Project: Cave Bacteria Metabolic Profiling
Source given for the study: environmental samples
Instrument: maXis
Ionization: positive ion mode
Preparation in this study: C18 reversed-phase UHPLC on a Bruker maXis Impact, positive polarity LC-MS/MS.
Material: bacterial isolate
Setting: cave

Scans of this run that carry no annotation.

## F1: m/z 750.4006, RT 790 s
{709.3746, 999}
{711.3723, 731}
{710.3750, 540}
{712.3786, 214}
{693.3414, 56}
{345.2266, 47}
{327.2292, 45}
{277.9179, 41}
{725.4932, 41}
{725.8365, 41}
{373.2323, 40}
{748.5037, 37}
{726.5156, 36}
{710.4761, 34}
{115.0744, 33}
{706.1309, 33}
{709.8057, 33}
{379.1420, 32}
{423.1161, 32}
{449.1321, 31}
{487.4411, 31}
{707.8264, 31}
{269.1440, 30}

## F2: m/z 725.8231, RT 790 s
{725.8229, 999}
{685.4321, 159}
{686.4249, 87}
{373.2299, 73}
{496.3198, 66}
{380.7388, 61}
{409.2683, 60}
{351.2312, 59}
{380.1877, 55}
{611.4003, 52}
{621.4091, 52}
{563.3806, 50}
{371.2426, 49}
{313.1971, 48}
{497.3218, 47}
{525.8307, 46}
{467.8198, 46}
{661.9517, 46}
{679.4511, 46}
{680.4400, 46}
{438.2766, 44}
{467.3169, 43}
{526.8568, 41}
{554.8780, 41}
{554.3700, 40}
{661.2308, 40}
{84.9934, 38}
{397.2341, 38}

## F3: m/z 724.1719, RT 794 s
{685.4307, 999}
{438.2777, 846}
{554.3770, 697}
{563.3787, 663}
{438.7922, 625}
{496.3260, 620}
{612.9002, 557}
{686.4313, 540}
{447.2902, 515}
{389.2499, 510}
{505.3210, 510}
{679.4561, 480}
{371.2309, 425}
{584.3859, 421}
{467.3037, 412}
{612.4104, 404}
{380.7434, 400}
{331.2031, 374}
{327.2222, 361}
{439.2788, 361}
{525.3344, 344}
{555.1304, 340}
{583.3821, 340}
{716.0098, 336}
{272.3131, 327}
{680.4856, 310}
{699.5270, 310}
{159.1437, 306}

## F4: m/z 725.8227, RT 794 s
{725.8230, 999}
{685.4294, 95}
{525.3547, 71}
{467.3063, 68}
{496.3287, 67}
{525.8471, 56}
{686.4322, 51}
{467.8015, 51}
{380.2440, 49}
{409.7655, 48}
{117.0880, 48}
{389.2520, 42}
{313.1960, 40}
{447.2855, 39}
{563.3670, 37}
{488.3341, 36}
{350.2080, 35}
{438.2826, 35}
{497.8217, 32}
{327.2262, 32}
{409.2576, 32}
{83.0891, 31}
{603.3928, 31}
{554.8705, 29}
{554.3602, 28}
{410.2741, 27}
{438.2128, 26}
{235.1566, 26}

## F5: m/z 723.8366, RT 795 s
{685.4215, 999}
{409.2580, 652}
{679.4481, 647}
{389.2516, 539}
{467.8058, 483}
{175.1329, 469}
{525.3557, 469}
{215.1417, 408}
{115.0762, 381}
{313.1929, 381}
{380.2465, 376}
{496.8327, 376}
{351.2265, 367}
{117.0925, 361}
{315.1876, 358}
{505.3224, 358}
{438.2843, 352}
{468.3200, 335}
{447.2975, 329}
{496.3224, 326}
{438.7792, 323}
{554.3685, 315}
{641.4309, 285}
{409.7637, 280}
{686.4330, 280}
{680.4677, 274}
{331.2064, 271}
{525.8522, 265}

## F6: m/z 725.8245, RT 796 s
{725.8220, 999}
{685.4238, 62}
{525.8460, 56}
{467.2959, 55}
{505.3282, 51}
{389.2474, 49}
{447.2923, 47}
{621.4092, 45}
{563.3764, 44}
{496.3222, 43}
{686.4318, 40}
{117.0904, 40}
{409.7690, 40}
{380.7408, 39}
{351.7338, 38}
{439.2786, 37}
{468.3130, 35}
{273.1883, 32}
{438.2848, 32}
{525.3428, 32}
{438.7911, 30}
{699.9999, 30}
{622.4164, 28}
{641.4185, 26}
{583.3934, 26}
{612.4161, 26}
{554.3632, 24}
{286.8559, 24}

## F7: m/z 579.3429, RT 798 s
{579.3448, 999}
{327.2253, 187}
{493.2318, 169}
{185.9895, 151}
{243.1858, 145}
{214.0972, 135}
{85.0813, 133}
{369.1609, 129}
{273.0943, 113}
{187.0647, 109}
{236.0293, 107}
{301.1423, 103}
{90.9775, 102}
{173.0719, 102}
{321.1995, 102}
{343.2212, 102}
{445.2481, 102}
{133.0858, 100}
{431.2999, 100}
{529.9593, 100}
{282.2691, 97}
{408.1230, 97}
{197.1277, 96}
{312.0778, 96}
{470.0235, 96}
{264.8275, 94}
{285.0812, 94}
{328.2270, 94}

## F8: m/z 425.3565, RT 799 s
{425.3569, 999}
{174.9908, 232}
{198.9994, 176}
{170.9951, 162}
{189.0081, 160}
{213.0413, 153}
{199.0272, 143}
{255.0471, 142}
{155.0073, 139}
{222.0813, 139}
{341.1957, 123}
{359.2044, 120}
{172.9873, 116}
{343.2149, 112}
{159.9924, 106}
{259.0146, 104}
{277.1099, 101}
{143.0027, 97}
{183.0278, 94}
{281.1381, 93}
{86.1056, 90}
{142.0020, 90}
{243.1827, 89}
{381.2038, 89}
{100.9537, 87}
{263.1417, 87}
{241.0455, 86}
{297.3462, 86}

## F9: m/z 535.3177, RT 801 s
{535.3200, 999}
{417.3018, 150}
{249.1174, 129}
{409.1720, 122}
{344.2146, 111}
{353.2390, 109}
{449.1955, 109}
{283.0311, 107}
{489.1587, 107}
{158.9682, 106}
{233.0826, 104}
{230.2448, 103}
{381.0953, 101}
{491.2491, 101}
{299.1541, 99}
{301.1114, 99}
{231.0598, 98}
{233.1245, 98}
{303.0573, 98}
{339.0280, 96}
{365.1923, 94}
{428.1356, 91}
{205.0052, 89}
{284.9740, 89}
{353.2054, 89}
{401.1262, 89}
{471.8052, 89}
{311.2953, 88}

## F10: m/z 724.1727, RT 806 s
{685.4286, 999}
{563.3705, 992}
{409.2638, 913}
{525.8477, 824}
{447.2887, 801}
{313.1983, 786}
{186.1216, 779}
{467.3034, 723}
{621.4138, 701}
{380.2397, 693}
{438.7812, 690}
{371.2379, 675}
{438.2833, 645}
{215.1427, 626}
{496.8264, 619}
{641.4338, 593}
{409.7654, 559}
{233.1717, 556}
{117.0906, 540}
{467.8057, 540}
{525.3484, 492}
{273.1827, 462}
{679.4459, 462}
{505.3282, 459}
{680.4555, 455}
{351.2195, 451}
{389.2454, 447}
{564.3839, 447}

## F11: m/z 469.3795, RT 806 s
{469.3823, 999}
{339.1798, 142}
{140.0681, 140}
{467.5273, 105}
{87.9749, 96}
{219.0701, 90}
{298.2037, 90}
{355.2704, 90}
{247.0479, 87}
{336.3322, 87}
{213.0370, 86}
{155.0307, 85}
{207.0337, 83}
{199.0440, 81}
{291.2425, 81}
{399.2134, 81}
{265.1479, 80}
{301.1251, 80}
{261.1560, 77}
{293.1078, 77}
{238.1411, 76}
{380.1955, 71}
{142.9887, 69}
{331.2119, 69}
{333.1372, 68}
{341.1907, 68}
{308.9779, 67}
{201.0316, 65}

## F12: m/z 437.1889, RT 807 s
{437.1908, 999}
{435.3192, 248}
{267.1050, 157}
{308.1608, 145}
{327.2238, 142}
{139.9999, 122}
{246.0990, 119}
{289.1093, 118}
{211.1062, 113}
{285.1014, 110}
{298.3376, 110}
{140.0657, 103}
{156.9920, 103}
{108.0814, 100}
{209.0808, 100}
{306.9164, 100}
{435.2388, 99}
{201.0175, 95}
{395.1728, 94}
{118.9684, 92}
{176.9796, 92}
{263.0934, 92}
{263.1256, 91}
{373.1704, 91}
{130.9958, 89}
{213.1240, 87}
{244.0856, 87}
{270.3094, 87}

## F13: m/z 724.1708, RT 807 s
{380.2414, 999}
{409.2612, 595}
{447.2843, 540}
{621.4166, 520}
{525.3411, 513}
{467.3051, 500}
{505.3259, 499}
{679.4572, 488}
{496.3232, 482}
{525.8405, 430}
{409.7596, 397}
{467.8075, 395}
{380.7434, 335}
{389.2481, 328}
{438.2867, 328}
{371.2354, 302}
{496.8240, 291}
{563.3744, 284}
{685.4283, 235}
{438.7780, 231}
{157.1202, 227}
{554.8599, 222}
{686.4382, 222}
{400.2463, 215}
{99.0782, 207}
{351.2213, 202}
{351.7077, 200}
{313.1971, 189}

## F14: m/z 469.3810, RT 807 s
{469.3825, 999}
{339.1769, 119}
{467.5413, 113}
{185.0088, 111}
{466.5282, 110}
{341.1692, 101}
{301.2063, 100}
{370.0816, 75}
{158.9656, 72}
{185.0581, 71}
{297.1472, 71}
{335.1627, 70}
{467.2957, 70}
{427.1690, 69}
{152.9930, 68}
{247.0913, 68}
{315.1886, 68}
{176.9794, 67}
{205.0249, 64}
{287.1711, 63}
{358.1983, 63}
{158.1049, 61}
{181.0484, 61}
{317.0553, 61}
{239.1050, 60}
{265.1120, 60}
{283.1612, 59}
{316.1888, 59}

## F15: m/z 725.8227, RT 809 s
{725.8216, 999}
{438.2786, 52}
{467.3018, 41}
{389.2449, 38}
{685.4294, 38}
{447.2918, 37}
{247.8261, 34}
{496.8225, 32}
{686.4362, 31}
{117.0918, 31}
{525.3470, 30}
{380.2432, 29}
{429.2798, 28}
{438.7790, 28}
{458.7958, 27}
{505.3259, 27}
{351.2175, 27}
{390.2515, 25}
{448.2868, 24}
{554.3669, 24}
{563.3755, 23}
{679.4506, 23}
{157.1049, 22}
{380.7462, 22}
{371.2377, 21}
{612.8994, 21}
{525.8483, 21}
{583.8806, 20}

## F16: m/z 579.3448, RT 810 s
{579.3446, 999}
{327.2256, 165}
{277.1194, 151}
{373.2337, 121}
{577.3791, 121}
{236.1084, 120}
{293.2061, 116}
{129.0690, 109}
{576.2852, 107}
{124.8940, 106}
{168.8975, 106}
{193.1319, 106}
{245.1111, 106}
{270.9859, 102}
{317.2074, 100}
{297.2772, 98}
{383.0800, 97}
{185.0121, 95}
{301.1349, 95}
{371.1835, 95}
{167.0298, 93}
{420.1033, 93}
{307.1110, 91}
{499.2769, 91}
{302.1381, 90}
{343.2176, 86}
{548.1967, 86}
{577.0728, 86}

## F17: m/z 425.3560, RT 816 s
{425.3544, 999}
{185.0117, 177}
{170.9924, 148}
{199.0256, 122}
{187.0289, 104}
{155.0355, 102}
{184.9835, 100}
{156.9801, 91}
{423.2736, 91}
{337.3388, 89}
{167.0068, 81}
{357.1984, 72}
{165.0041, 71}
{303.1702, 71}
{132.0078, 68}
{157.9747, 68}
{310.8637, 68}
{261.1622, 64}
{201.0033, 63}
{343.2164, 63}
{198.9988, 62}
{339.1886, 62}
{169.0190, 61}
{176.0657, 60}
{197.1275, 60}
{275.1081, 60}
{380.1874, 60}
{167.0479, 59}

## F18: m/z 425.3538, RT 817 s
{425.3549, 999}
{176.9996, 192}
{185.0090, 180}
{359.2065, 158}
{169.0371, 151}
{304.1607, 140}
{363.2115, 131}
{155.0132, 128}
{171.0022, 126}
{183.0507, 126}
{175.0043, 120}
{82.0811, 117}
{160.0112, 117}
{118.9812, 115}
{205.0219, 115}
{245.1111, 115}
{187.0081, 111}
{293.2043, 111}
{367.2343, 111}
{142.0059, 110}
{221.0706, 110}
{227.0536, 110}
{153.0224, 108}
{243.0956, 108}
{158.9953, 106}
{147.1225, 104}
{184.0475, 104}
{338.1239, 104}

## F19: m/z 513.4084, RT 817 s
{513.4056, 999}
{256.2592, 203}
{257.2653, 138}
{283.2592, 129}
{343.2179, 89}
{311.3228, 69}
{107.9655, 66}
{230.0754, 63}
{295.2074, 63}
{210.0271, 62}
{381.1101, 59}
{90.9744, 58}
{287.1587, 57}
{343.1661, 57}
{399.1135, 56}
{425.1499, 56}
{204.0866, 53}
{421.1510, 53}
{185.0039, 51}
{233.0728, 51}
{269.0555, 50}
{276.2697, 50}
{298.0557, 50}
{345.2008, 50}
{192.0175, 49}
{300.1906, 48}
{302.6995, 48}
{327.2045, 48}

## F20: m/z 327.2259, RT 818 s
{327.2270, 999}
{325.2099, 189}
{215.8858, 180}
{115.9643, 171}
{217.8857, 99}
{220.8676, 97}
{238.8772, 93}
{261.8932, 88}
{228.8970, 84}
{76.9346, 80}
{243.8815, 80}
{212.8787, 77}
{235.8901, 75}
{233.8964, 74}
{232.8658, 73}
{210.8832, 67}
{104.9935, 65}
{211.1287, 65}
{233.8626, 63}
{251.9125, 61}
{203.8793, 60}
{117.9570, 59}
{245.8837, 58}
{214.2480, 57}
{225.8826, 57}
{116.9712, 56}
{285.1109, 56}
{245.0301, 55}

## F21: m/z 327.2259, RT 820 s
{327.2266, 999}
{325.2149, 150}
{233.8976, 123}
{220.8679, 122}
{217.8822, 116}
{243.8827, 90}
{210.8818, 83}
{235.8945, 72}
{261.9036, 70}
{241.1316, 67}
{243.9097, 65}
{194.8690, 60}
{158.9630, 59}
{192.8686, 58}
{325.3160, 57}
{211.1059, 56}
{182.8554, 54}
{202.8646, 54}
{251.1793, 54}
{219.9857, 53}
{245.8799, 53}
{240.8760, 51}
{257.1511, 51}
{263.8934, 51}
{253.1520, 51}
{285.2923, 51}
{214.8713, 50}
{238.8750, 50}

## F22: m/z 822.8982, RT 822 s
{822.8932, 999}
{438.2780, 394}
{437.1835, 309}
{496.8252, 293}
{215.1393, 246}
{540.1286, 227}
{329.9247, 217}
{745.8594, 217}
{371.7350, 214}
{526.3464, 208}
{380.7337, 205}
{302.8205, 202}
{368.9846, 202}
{206.1391, 198}
{508.3740, 195}
{731.1453, 195}
{313.1949, 189}
{410.2655, 189}
{449.3083, 186}
{495.3008, 186}
{554.3571, 186}
{554.3898, 186}
{467.8060, 183}
{689.2909, 183}
{255.0594, 176}
{291.2250, 176}
{366.0505, 176}
{671.4711, 176}

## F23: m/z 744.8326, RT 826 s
{744.8364, 999}
{195.0011, 319}
{496.3297, 290}
{467.3018, 264}
{438.2843, 232}
{525.3446, 232}
{467.8016, 217}
{725.8214, 195}
{621.4121, 176}
{176.1341, 173}
{545.3612, 173}
{737.4898, 171}
{495.3095, 158}
{725.8873, 158}
{533.3360, 156}
{554.8792, 154}
{200.0432, 150}
{409.7555, 150}
{437.2930, 150}
{448.2849, 150}
{175.1357, 147}
{438.3453, 145}
{371.7388, 141}
{389.2425, 141}
{371.2332, 139}
{379.7425, 139}
{496.8147, 139}
{553.3698, 139}

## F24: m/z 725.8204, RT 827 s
{725.8208, 999}
{685.4284, 174}
{329.2462, 110}
{327.2293, 109}
{496.3227, 109}
{686.4278, 106}
{467.3126, 104}
{679.4575, 83}
{380.2644, 81}
{127.1476, 79}
{339.2101, 79}
{409.2563, 77}
{496.8501, 75}
{175.1357, 74}
{408.2427, 73}
{186.1228, 72}
{625.4718, 71}
{612.4315, 70}
{313.2194, 69}
{458.8253, 69}
{158.9804, 67}
{302.2084, 67}
{582.3657, 67}
{371.2423, 66}
{389.2401, 66}
{429.7812, 66}
{701.1878, 66}
{398.1925, 65}

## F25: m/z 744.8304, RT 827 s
{744.8353, 999}
{438.2754, 507}
{496.8238, 458}
{117.0901, 337}
{467.3044, 319}
{409.2580, 317}
{641.9138, 294}
{157.1063, 288}
{409.7693, 285}
{429.2910, 259}
{195.0052, 245}
{123.1253, 239}
{208.1387, 230}
{353.2381, 227}
{95.0857, 225}
{735.7853, 225}
{302.2603, 216}
{402.2645, 216}
{215.1480, 207}
{342.2040, 207}
{726.9908, 207}
{87.0432, 204}
{725.4689, 204}
{186.1221, 199}
{228.8107, 199}
{670.9301, 199}
{739.9807, 199}
{140.0654, 187}

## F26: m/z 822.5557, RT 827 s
{822.5602, 999}
{496.3217, 232}
{802.8943, 185}
{117.0891, 176}
{380.2392, 168}
{380.7389, 165}
{99.0798, 148}
{425.3382, 142}
{389.2500, 141}
{670.9456, 138}
{373.2295, 136}
{381.2418, 129}
{817.3947, 124}
{525.3416, 123}
{186.1259, 115}
{248.1562, 114}
{525.2053, 107}
{90.9773, 103}
{355.9780, 103}
{437.2805, 103}
{157.1228, 101}
{170.9651, 98}
{246.0735, 98}
{467.3109, 98}
{325.2190, 97}
{583.8925, 95}
{174.0142, 91}
{175.1435, 91}

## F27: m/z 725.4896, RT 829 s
{725.4880, 999}
{686.4330, 229}
{685.4239, 153}
{447.2896, 131}
{722.4690, 128}
{390.2480, 123}
{203.0711, 116}
{719.9974, 116}
{488.8364, 107}
{467.3243, 105}
{400.2815, 102}
{448.2940, 99}
{342.2084, 96}
{319.1465, 95}
{583.3713, 92}
{374.2334, 91}
{409.2552, 91}
{291.2113, 88}
{487.2731, 88}
{525.3508, 88}
{408.2506, 85}
{679.4502, 84}
{555.8693, 83}
{351.2270, 81}
{400.2537, 81}
{178.0968, 80}
{236.9702, 80}
{467.2899, 80}

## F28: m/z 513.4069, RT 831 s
{513.4074, 999}
{256.2599, 172}
{283.2631, 170}
{327.2216, 85}
{475.3205, 81}
{101.0713, 76}
{213.9571, 73}
{377.2585, 73}
{443.1515, 65}
{90.9735, 64}
{111.9526, 64}
{243.0148, 64}
{344.1297, 64}
{469.2772, 64}
{211.0393, 62}
{251.1160, 62}
{377.1581, 62}
{97.0240, 60}
{140.0701, 60}
{233.0729, 60}
{274.0898, 60}
{374.1108, 59}
{231.0954, 58}
{241.0419, 58}
{363.7885, 58}
{181.9398, 56}
{293.1718, 55}
{371.2099, 55}

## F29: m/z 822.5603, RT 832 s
{822.5517, 999}
{373.2324, 332}
{583.3841, 318}
{409.2617, 229}
{554.8646, 206}
{438.2784, 192}
{737.4928, 192}
{670.9478, 184}
{342.2097, 169}
{563.3694, 169}
{369.2441, 163}
{175.1304, 157}
{351.2356, 147}
{97.0652, 145}
{439.2737, 142}
{507.3166, 142}
{380.2418, 140}
{247.8290, 136}
{372.2563, 134}
{209.1436, 132}
{438.7863, 130}
{228.8167, 128}
{441.3091, 126}
{284.0479, 124}
{166.1318, 120}
{350.2520, 120}
{632.9207, 120}
{613.4452, 118}

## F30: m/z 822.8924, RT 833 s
{822.8930, 999}
{438.2827, 255}
{525.3483, 198}
{439.2845, 169}
{554.3619, 161}
{467.3020, 158}
{437.1963, 123}
{389.2525, 117}
{795.5297, 115}
{733.1566, 109}
{371.2311, 105}
{447.2843, 104}
{429.2765, 102}
{496.8230, 102}
{563.3754, 101}
{373.2297, 97}
{438.7776, 97}
{351.2239, 95}
{622.4084, 95}
{699.4666, 93}
{244.1628, 91}
{786.0317, 91}
{263.0219, 90}
{380.2383, 90}
{749.5062, 89}
{524.3630, 87}
{819.2257, 87}
{186.1249, 86}

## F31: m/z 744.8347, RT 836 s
{744.8400, 999}
{447.2852, 124}
{496.3275, 98}
{409.2586, 94}
{525.3418, 79}
{438.7855, 77}
{467.8014, 71}
{737.5024, 67}
{117.0919, 66}
{244.1667, 65}
{186.1259, 61}
{158.9634, 60}
{389.2406, 60}
{505.3416, 57}
{313.1953, 56}
{467.3080, 55}
{400.2658, 54}
{195.0002, 53}
{612.4064, 53}
{301.2043, 52}
{621.4156, 51}
{525.8513, 49}
{468.3179, 49}
{439.2931, 45}
{621.5519, 39}
{317.1582, 39}
{739.9929, 39}
{157.0986, 38}

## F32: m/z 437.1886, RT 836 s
{437.1889, 999}
{184.8852, 132}
{327.2204, 130}
{100.9696, 124}
{255.0586, 115}
{393.1678, 113}
{306.1263, 107}
{261.1656, 102}
{267.0706, 102}
{303.1158, 99}
{158.9557, 98}
{386.9535, 98}
{435.3631, 98}
{303.0008, 93}
{243.2974, 91}
{298.8699, 91}
{223.0836, 90}
{242.2749, 88}
{160.9870, 87}
{166.0834, 87}
{269.0672, 87}
{132.0992, 85}
{151.0105, 85}
{255.1677, 85}
{97.0987, 82}
{197.0579, 82}
{202.8988, 82}
{252.0908, 82}

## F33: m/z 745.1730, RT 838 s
{745.1691, 999}
{438.2858, 112}
{496.3210, 95}
{409.2636, 83}
{351.2160, 78}
{195.0031, 68}
{525.3417, 67}
{447.2875, 63}
{505.3354, 61}
{563.3673, 56}
{438.7879, 51}
{467.3060, 49}
{526.8478, 44}
{621.4136, 43}
{331.2071, 39}
{525.8417, 39}
{583.3942, 39}
{554.3586, 38}
{115.0735, 38}
{555.3662, 38}
{737.4935, 37}
{380.7385, 36}
{342.2140, 35}
{467.8058, 33}
{117.0897, 33}
{389.2501, 33}
{496.8302, 32}
{175.1320, 31}

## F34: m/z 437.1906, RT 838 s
{437.1926, 999}
{435.3177, 195}
{184.8895, 122}
{85.1015, 115}
{305.1535, 96}
{293.1657, 91}
{185.0134, 87}
{260.1003, 85}
{304.1023, 84}
{308.2063, 84}
{304.1266, 82}
{322.1372, 82}
{325.1983, 82}
{255.0549, 81}
{301.2286, 81}
{435.2099, 81}
{303.1602, 80}
{277.1067, 78}
{326.2044, 78}
{335.1559, 78}
{347.1452, 78}
{390.1902, 78}
{244.1726, 77}
{278.1201, 77}
{327.2254, 77}
{199.1114, 74}
{208.8740, 74}
{184.9799, 73}

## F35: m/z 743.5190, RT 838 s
{496.3236, 999}
{380.2487, 839}
{380.7433, 832}
{195.0022, 771}
{679.4499, 740}
{447.2920, 675}
{737.4994, 631}
{525.3457, 603}
{409.2602, 566}
{409.7653, 508}
{554.3687, 481}
{495.3251, 474}
{186.1219, 467}
{438.2815, 464}
{467.8049, 457}
{467.3015, 436}
{563.3676, 436}
{697.4759, 419}
{313.1921, 399}
{551.4907, 396}
{738.5067, 396}
{505.3282, 389}
{247.2354, 385}
{233.1696, 375}
{438.7843, 375}
{118.0898, 372}
{554.8616, 351}
{389.2472, 334}

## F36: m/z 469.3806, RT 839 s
{469.3816, 999}
{466.5286, 129}
{467.5339, 68}
{336.2047, 64}
{158.9593, 59}
{219.0820, 56}
{286.1249, 56}
{191.0303, 54}
{341.1357, 52}
{210.9937, 51}
{425.3146, 51}
{299.2723, 49}
{404.9330, 49}
{177.0061, 47}
{216.0738, 47}
{191.1071, 46}
{156.1365, 45}
{163.0694, 45}
{257.0351, 45}
{233.1129, 45}
{467.4158, 44}
{327.2339, 43}
{377.2599, 43}
{383.2441, 42}
{162.0152, 41}
{231.0930, 41}
{267.1098, 41}
{270.3160, 41}
